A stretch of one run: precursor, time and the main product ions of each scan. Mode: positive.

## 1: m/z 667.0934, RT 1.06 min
{"mz": [415.9538, 477.9879, 539.9864, 540.0273, 557.9778, 558.0280, 622.0190, 622.9590, 623.0139, 623.0388, 623.1564, 624.0341], "i": [3, 3, 4, 4, 2, 3, 100, 2, 12, 11, 4, 2]}

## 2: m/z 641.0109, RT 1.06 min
{"mz": [434.0320, 443.8228, 455.9808, 479.0136, 485.7447, 501.0267, 540.0161, 542.0410, 562.4867, 581.9801, 582.0428, 584.7634, 602.0076, 602.0816, 602.1490, 603.0365, 604.0294, 619.9912, 622.0336, 637.9792, 641.0146], "i": [34, 27, 38, 16, 15, 12, 24, 29, 32, 24, 24, 20, 100, 96, 24, 20, 17, 24, 34, 26, 28]}

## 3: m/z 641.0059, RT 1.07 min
{"mz": [225.9679, 246.8678, 264.1215, 299.9732, 333.9901, 368.9517, 376.9619, 420.7029, 449.7957, 456.9716, 480.0593, 482.3256, 490.8021, 506.7633, 518.0175, 520.0455, 520.9833, 542.0082, 558.0018, 583.5963, 602.0446, 602.6968, 603.0664, 603.9950, 631.0182, 637.9335], "i": [13, 7, 15, 25, 15, 11, 8, 8, 8, 12, 9, 17, 17, 14, 15, 14, 13, 7, 13, 9, 100, 6, 13, 8, 25, 18]}

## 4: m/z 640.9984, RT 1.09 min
{"mz": [141.9993, 269.0130, 280.9824, 311.9221, 333.9421, 348.9478, 393.8744, 455.9932, 477.9594, 517.9590, 518.0059, 518.0475, 518.9852, 519.9962, 539.9426, 540.0288, 541.0406, 542.0432, 561.9852, 562.0336, 563.0031, 582.0609, 602.0276, 603.0099, 603.0600, 604.0102, 604.0715, 621.0120], "i": [6, 9, 6, 5, 6, 6, 5, 6, 6, 7, 5, 6, 5, 6, 7, 8, 6, 6, 7, 11, 5, 6, 100, 19, 10, 7, 6, 5]}

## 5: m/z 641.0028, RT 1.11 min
{"mz": [168.8557, 188.0051, 269.9998, 327.9737, 329.9940, 350.9496, 391.8810, 417.8474, 417.8971, 422.9059, 506.7241, 517.9946, 538.0052, 562.0338, 601.0696, 601.9169, 602.0090, 602.1103, 602.5260, 602.9809, 603.0342, 603.0744, 604.0464, 617.9636, 622.0211, 631.0056, 641.0001], "i": [10, 18, 14, 16, 20, 16, 13, 16, 12, 10, 14, 6, 10, 11, 8, 14, 100, 12, 15, 6, 9, 13, 13, 6, 10, 11, 31]}

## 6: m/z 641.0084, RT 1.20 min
{"mz": [295.0570, 350.9930, 352.0541, 459.8093, 478.8309, 497.9383, 518.0244, 519.8627, 540.0063, 540.0622, 550.0062, 600.9335, 601.9524, 602.0316, 602.1399, 603.0223, 603.0585, 616.0477, 620.0129, 622.0175, 623.5188], "i": [12, 16, 16, 9, 13, 15, 19, 6, 17, 7, 10, 10, 23, 100, 19, 17, 13, 15, 18, 25, 19]}

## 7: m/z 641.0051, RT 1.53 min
{"mz": [273.0634, 277.9404, 370.9438, 393.8593, 405.8004, 407.1038, 434.9606, 508.0243, 516.8765, 539.9595, 548.0681, 562.0142, 581.3431, 585.4221, 601.8846, 601.9148, 602.0267, 602.0928, 603.0469, 604.0132, 620.9552, 622.0477, 638.0199, 641.0037], "i": [11, 5, 7, 10, 5, 9, 9, 9, 8, 4, 5, 6, 15, 11, 9, 7, 100, 13, 7, 9, 6, 8, 7, 11]}

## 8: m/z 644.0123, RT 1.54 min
{"mz": [125.9924, 266.9341, 284.8393, 287.9535, 315.0677, 328.9239, 350.9482, 371.9885, 373.9692, 389.9923, 413.9639, 455.9932, 470.9095, 496.8899, 518.0042, 522.0063, 539.9935, 562.0161, 582.0328, 583.0136, 597.9692, 598.7129, 599.9683, 601.9251, 602.0294, 602.1363, 603.0009, 603.0355, 619.9333, 619.9594, 630.9943, 637.9784, 639.9799, 641.9402, 644.0154], "i": [13, 11, 19, 9, 12, 6, 15, 13, 12, 5, 13, 8, 8, 5, 13, 13, 7, 12, 18, 10, 16, 15, 9, 9, 100, 11, 9, 23, 9, 11, 12, 11, 21, 10, 94]}

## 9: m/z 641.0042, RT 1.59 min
{"mz": [280.9702, 323.8129, 329.0020, 352.9454, 374.2722, 384.7574, 397.1714, 451.0989, 456.9821, 498.3610, 504.8237, 518.0031, 540.0252, 545.0707, 547.0659, 554.5959, 556.0737, 582.0317, 584.0094, 597.9693, 602.0182, 602.1194, 602.1684, 602.9849, 603.0247, 615.9687, 619.9457, 619.9805, 622.0446, 641.0016], "i": [27, 20, 15, 19, 22, 14, 11, 14, 35, 15, 11, 17, 16, 20, 20, 24, 12, 21, 14, 11, 100, 23, 16, 23, 36, 9, 10, 25, 26, 24]}

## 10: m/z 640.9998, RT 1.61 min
{"mz": [152.0730, 249.1508, 319.0033, 333.8715, 355.1877, 373.9621, 374.7820, 406.8269, 413.8386, 433.1139, 443.1779, 455.9987, 460.8973, 478.0280, 481.7440, 500.8188, 517.9712, 539.9849, 546.7783, 581.9056, 585.4900, 601.9255, 602.0044, 602.1046, 602.1276, 602.9734, 603.0229, 603.1005, 604.0490, 605.0953, 637.9371], "i": [16, 28, 22, 18, 17, 14, 21, 21, 24, 24, 17, 15, 23, 34, 19, 19, 16, 22, 22, 22, 25, 34, 100, 36, 36, 30, 36, 17, 26, 18, 14]}

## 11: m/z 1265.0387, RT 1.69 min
{"mz": [168.0592, 534.7104, 535.7467, 538.7977, 592.6674, 612.6735, 641.2798, 644.0123, 644.5396, 644.8774, 644.9496, 644.9876, 645.0309, 646.0113, 817.2031, 851.6887, 948.6686, 958.7101, 1097.5505, 1151.6438], "i": [9, 6, 7, 5, 8, 6, 6, 100, 4, 8, 7, 7, 9, 12, 9, 6, 7, 9, 7, 10]}

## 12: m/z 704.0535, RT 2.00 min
{"mz": [382.7810, 392.9316, 426.0211, 454.1036, 477.9286, 540.0242, 546.3041, 564.9627, 582.0400, 582.9812, 599.9394, 601.9507, 601.9932, 602.0475, 643.9630, 644.0361, 644.1070, 657.9921, 684.3881, 685.9374, 698.0263], "i": [9, 11, 9, 11, 6, 8, 6, 10, 11, 5, 7, 6, 13, 35, 44, 100, 22, 12, 5, 7, 9]}

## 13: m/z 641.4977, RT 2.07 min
{"mz": [280.9638, 287.9477, 298.9738, 299.9788, 310.9834, 311.9194, 330.9750, 331.9091, 331.9491, 338.8663, 362.8846, 371.9698, 372.0280, 373.9665, 390.8850, 418.8925, 453.9723, 478.0127, 508.0721, 539.9890, 541.0059, 579.8295, 581.9451, 582.0207, 582.0886, 601.9417, 602.0127, 602.1422, 602.2448, 603.0155, 619.8918, 619.9373, 620.9269, 631.4886, 638.9070, 639.1199], "i": [13, 14, 14, 14, 16, 8, 15, 14, 13, 15, 10, 10, 12, 9, 10, 10, 13, 8, 8, 9, 9, 10, 10, 20, 13, 10, 100, 8, 8, 20, 10, 17, 8, 12, 9, 10]}

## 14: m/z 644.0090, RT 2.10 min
{"mz": [168.0110, 322.9912, 329.0193, 393.9718, 413.2821, 422.9476, 507.9687, 518.0144, 582.0014, 583.0085, 602.0175, 602.9854, 603.0346, 606.5096, 606.5892, 622.0328, 639.9244, 639.9592, 641.0330], "i": [30, 13, 34, 22, 21, 19, 12, 12, 10, 15, 100, 18, 24, 9, 10, 9, 16, 13, 15]}

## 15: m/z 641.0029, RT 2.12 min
{"mz": [288.9012, 306.9458, 319.9998, 379.0045, 394.0519, 416.9766, 434.9844, 456.0049, 501.9948, 504.1934, 537.2394, 538.5770, 581.9922, 582.0359, 582.9648, 587.9582, 602.0107, 602.0453, 602.1456, 603.0254, 603.0461, 631.4370], "i": [10, 11, 25, 8, 13, 9, 21, 7, 15, 14, 13, 17, 20, 16, 22, 11, 100, 74, 10, 11, 14, 14]}

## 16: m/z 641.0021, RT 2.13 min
{"mz": [116.0661, 290.9210, 313.0229, 345.0334, 455.9507, 464.9208, 474.1201, 479.9579, 484.8832, 518.0253, 533.2617, 542.2240, 569.9637, 571.2419, 581.9952, 582.0485, 601.8884, 601.9604, 602.0295, 602.1219], "i": [38, 29, 26, 33, 24, 23, 23, 12, 16, 15, 26, 29, 16, 12, 28, 44, 20, 39, 100, 60]}

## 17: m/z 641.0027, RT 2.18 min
{"mz": [118.9853, 251.0155, 390.7908, 401.1819, 440.8223, 485.8997, 504.8168, 505.9351, 517.9853, 523.2365, 540.9899, 541.0367, 541.9825, 561.9578, 562.0122, 582.0039, 582.0343, 602.0172, 603.0158, 621.9872, 622.0269, 623.0346], "i": [8, 11, 7, 8, 8, 9, 12, 5, 8, 9, 7, 5, 12, 5, 10, 6, 10, 100, 21, 11, 7, 5]}

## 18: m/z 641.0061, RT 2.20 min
{"mz": [226.9568, 346.9030, 393.9374, 416.0349, 440.7480, 446.9771, 447.0958, 464.5408, 464.7327, 471.7775, 517.9795, 518.0209, 537.9553, 540.0308, 541.9974, 557.0825, 582.0259, 582.9829, 583.0261, 583.0584, 583.3326, 588.1202, 601.9008, 601.9454, 602.0365, 602.9841, 603.0490, 632.4937], "i": [20, 6, 10, 15, 8, 11, 19, 22, 7, 11, 19, 11, 10, 18, 14, 14, 13, 7, 7, 12, 14, 16, 18, 7, 100, 8, 11, 13]}

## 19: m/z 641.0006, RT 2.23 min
{"mz": [308.7621, 310.3123, 321.9449, 361.1721, 384.8739, 398.3110, 428.7740, 440.0208, 468.1329, 517.9495, 518.0245, 533.9829, 537.9562, 539.1121, 568.9512, 582.9228, 601.0940, 601.8689, 601.9218, 601.9836, 602.0401, 602.0942, 602.1710, 602.9801, 603.0667, 603.1306, 618.0215, 637.4915], "i": [9, 8, 17, 16, 12, 11, 18, 11, 9, 11, 8, 15, 13, 9, 15, 18, 9, 16, 22, 76, 100, 41, 12, 18, 12, 14, 8, 13]}

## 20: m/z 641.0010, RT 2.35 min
{"mz": [256.9165, 266.9744, 337.0832, 421.0413, 430.7148, 437.0935, 497.9846, 514.9880, 537.9952, 540.0352, 558.0392, 561.1283, 581.9922, 582.0216, 602.0320, 602.6005, 603.0289, 619.9800, 634.8501, 639.0129], "i": [18, 16, 22, 25, 16, 22, 23, 14, 20, 31, 10, 25, 17, 18, 100, 8, 38, 14, 11, 20]}

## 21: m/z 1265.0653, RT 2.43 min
{"mz": [524.6069, 623.0178, 629.5433, 643.6908, 644.0153, 644.6125, 645.0078, 646.1909, 646.7595, 677.3049, 710.3738, 718.4603, 754.8892, 878.5713, 909.4360, 909.9623, 933.9468, 998.6812, 1057.7876, 1099.0183, 1112.6866, 1176.5499], "i": [12, 15, 15, 7, 100, 5, 20, 14, 8, 7, 9, 7, 15, 18, 5, 14, 11, 8, 8, 5, 10, 13]}

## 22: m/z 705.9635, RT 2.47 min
{"mz": [163.1760, 241.0699, 285.1471, 294.8899, 368.9301, 450.7836, 459.0871, 468.9131, 544.9728, 553.9429, 569.0942, 579.9739, 582.0076, 593.6883, 601.1917, 601.9501, 602.0128, 622.0434, 622.1025, 622.1668, 643.9368, 644.0029, 644.9159, 644.9799, 645.0214, 645.0884, 645.9984, 647.0484, 649.8441, 672.0128, 685.8683, 686.0300, 686.9481, 693.2676, 698.0175], "i": [6, 6, 4, 10, 7, 5, 7, 8, 7, 7, 7, 7, 9, 8, 7, 12, 25, 8, 9, 10, 24, 100, 5, 7, 17, 8, 10, 7, 4, 7, 9, 9, 4, 3, 6]}

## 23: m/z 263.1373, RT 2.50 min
{"mz": [103.0600, 111.1098, 116.0773, 120.0794, 136.9221, 145.0712, 152.9270, 168.0055, 169.8768, 183.1447], "i": [14, 10, 16, 100, 10, 8, 11, 14, 15, 4]}

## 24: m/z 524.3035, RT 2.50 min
{"mz": [98.0632, 183.1478, 184.1363, 194.1210, 195.1221, 196.0690, 207.0764, 211.1459, 212.1495, 213.1142, 217.1181, 217.1727, 220.9278, 282.8727, 314.1754, 314.2420, 315.1686, 315.2880, 317.1896, 336.8509, 339.1369, 357.2468, 388.1705, 402.2497, 428.2545, 442.1420, 443.1370, 485.3698, 507.2047], "i": [13, 39, 10, 5, 6, 7, 12, 12, 5, 12, 81, 11, 6, 6, 100, 6, 21, 3, 10, 11, 11, 10, 9, 10, 9, 6, 8, 11, 8]}

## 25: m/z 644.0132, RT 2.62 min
{"mz": [179.9850, 219.1049, 247.9370, 311.9268, 329.9468, 347.9728, 351.9905, 355.2022, 372.9603, 376.0240, 390.9344, 413.9704, 449.8050, 455.9976, 474.9747, 495.9029, 499.0633, 517.9896, 519.0765, 539.9880, 540.0510, 542.0177, 561.9929, 563.0267, 582.0269, 599.9515, 602.0376, 603.0192, 606.2848, 617.9641, 622.0646, 623.0453, 637.8979, 637.9700, 639.9752, 644.0192], "i": [11, 9, 14, 9, 10, 7, 19, 15, 10, 7, 9, 9, 9, 8, 9, 10, 11, 7, 7, 13, 13, 12, 8, 13, 8, 10, 100, 20, 9, 13, 7, 9, 8, 6, 15, 70]}

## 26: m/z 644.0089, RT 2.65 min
{"mz": [125.9842, 210.9194, 213.0906, 265.8234, 268.9784, 270.9417, 331.9365, 359.8184, 394.9637, 409.1234, 427.0244, 455.9810, 488.0656, 494.2421, 517.0754, 517.9929, 538.0159, 539.8967, 541.9938, 543.8325, 562.0049, 570.9836, 581.9631, 582.0076, 583.0128, 599.1887, 601.9495, 602.0299, 603.0331, 603.0822, 619.9570, 638.0013, 639.3463, 644.0029], "i": [5, 9, 18, 7, 13, 8, 16, 8, 6, 9, 11, 13, 7, 7, 11, 9, 13, 15, 7, 6, 11, 12, 8, 9, 7, 6, 7, 100, 7, 5, 9, 9, 8, 56]}

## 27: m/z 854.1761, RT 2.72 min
{"mz": [140.9854, 233.0654, 411.1382, 413.2716, 488.0197, 539.7639, 544.5626, 555.0833, 600.8288, 602.0441, 622.0264, 643.8889, 644.0092, 644.1063, 645.0109, 685.9393, 696.1248, 723.7644, 760.0313, 793.8948, 806.9608], "i": [21, 11, 13, 6, 9, 8, 10, 7, 8, 7, 9, 7, 100, 8, 10, 11, 7, 5, 8, 6, 10]}

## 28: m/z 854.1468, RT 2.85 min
{"mz": [176.9646, 197.0654, 233.0790, 274.0103, 323.2303, 335.0675, 350.9265, 404.1380, 408.0443, 450.0194, 460.8279, 476.8807, 485.1213, 501.9876, 594.7426, 597.1951, 611.8701, 612.6852, 622.0238, 622.0620, 623.0504, 644.0243, 644.0881, 645.0089, 645.0538, 695.9629, 697.9123, 728.8530, 743.1954, 788.8211, 814.7425, 819.6069], "i": [11, 11, 7, 8, 11, 7, 9, 20, 10, 10, 9, 10, 11, 19, 17, 8, 18, 9, 5, 12, 6, 100, 9, 24, 10, 8, 8, 7, 9, 8, 8, 6]}

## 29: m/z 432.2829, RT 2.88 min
{"mz": [133.0914, 133.1153, 135.0090, 141.0533, 154.9410, 176.9027, 177.1176, 180.9352, 184.9321, 186.1639, 195.1311, 217.1436, 221.1533, 223.1545, 259.0532, 272.1590, 280.9889, 295.9791, 327.2131, 327.3820, 352.1757, 371.2560, 408.2529, 415.2627, 416.2699], "i": [100, 14, 10, 11, 11, 11, 9, 12, 12, 9, 6, 12, 23, 14, 9, 14, 8, 13, 9, 5, 9, 9, 16, 57, 15]}

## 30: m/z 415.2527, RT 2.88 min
{"mz": [99.0418, 102.0957, 115.0394, 123.1192, 133.0850, 145.0452, 159.0590, 177.1097, 187.8952, 202.1088, 203.0067, 210.0850, 216.1180, 256.1416, 277.0973, 288.9399, 297.1751, 298.1982, 301.0616, 313.2182, 314.1866, 325.0402, 332.2274, 357.8307, 365.8549], "i": [18, 20, 13, 22, 8, 13, 20, 24, 10, 37, 12, 14, 100, 12, 7, 9, 13, 10, 4, 18, 11, 8, 16, 11, 11]}

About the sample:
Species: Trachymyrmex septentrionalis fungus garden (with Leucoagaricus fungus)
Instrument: maXis
Material: fungus garden
Extract: dichloromethane-methanol 2:1
Method: UPLC C18 reversed phase, maXis Q-TOF, ESI positive
Setting: North Carolina (colony collection site)
Latitude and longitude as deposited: 34.68 N, 78.60 W
Health: healthy
Data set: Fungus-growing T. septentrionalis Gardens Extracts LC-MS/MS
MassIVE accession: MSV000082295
